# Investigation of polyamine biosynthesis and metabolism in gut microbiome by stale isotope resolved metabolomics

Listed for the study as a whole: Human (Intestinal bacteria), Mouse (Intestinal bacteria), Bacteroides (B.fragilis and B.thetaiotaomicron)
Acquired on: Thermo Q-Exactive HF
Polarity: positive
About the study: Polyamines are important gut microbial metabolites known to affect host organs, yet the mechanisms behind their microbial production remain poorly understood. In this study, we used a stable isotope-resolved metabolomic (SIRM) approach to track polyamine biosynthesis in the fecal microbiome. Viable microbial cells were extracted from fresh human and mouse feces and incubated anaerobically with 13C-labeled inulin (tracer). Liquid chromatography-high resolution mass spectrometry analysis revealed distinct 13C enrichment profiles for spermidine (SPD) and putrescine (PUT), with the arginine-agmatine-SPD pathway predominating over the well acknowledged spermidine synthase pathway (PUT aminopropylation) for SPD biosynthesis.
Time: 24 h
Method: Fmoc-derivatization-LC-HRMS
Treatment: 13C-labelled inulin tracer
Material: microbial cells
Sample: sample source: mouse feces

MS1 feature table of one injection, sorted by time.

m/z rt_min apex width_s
88.0047 16.56 1.6e6 8
100.9571 16.56 7.6e5 10
87.0445 16.56 5.2e5 10
114.0915 16.57 2.7e6 5
130.1183 16.57 1.4e6 3
145.9544 16.57 5.1e5 10
89.0601 16.58 2.8e6 10
102.5088 16.58 5.3e5 6
229.9566 16.59 5.5e5 13
130.1196 16.59 1.5e6 2
100.0140 16.59 1.3e6 5
254.9679 16.59 9.4e5 14
275.2577 16.59 5.5e5 208
130.1752 16.59 5.4e5 3
98.0139 16.60 2.1e6 13
118.0652 16.60 1.0e6 7
253.9703 16.60 5.6e5 11
112.9669 16.60 1.3e6 14
88.5036 16.61 7.0e5 11
130.1989 16.63 1.5e6 4
125.9861 16.63 8.3e5 12
88.1125 16.64 3.5e6 5
130.1510 16.64 1.0e6 7
104.0497 16.64 1.8e6 4
130.1185 16.64 1.2e6 2
84.9602 16.64 6.3e5 13
89.0601 16.65 3.1e6 5
79.0548 16.65 1.5e6 10
88.0761 16.66 5.6e5 20
131.1560 16.67 1.8e6 5
90.5263 16.68 1.2e6 3
99.5314 16.68 1.1e6 2
112.0181 16.68 8.3e5 2
79.0184 16.68 5.7e5 6
130.1722 16.68 5.2e5 5
114.0915 16.68 3.1e6 11
153.1272 16.68 2.5e6 15
140.9509 16.68 1.2e6 34
101.0964 16.69 1.4e6 19
193.9734 16.69 5.8e5 15
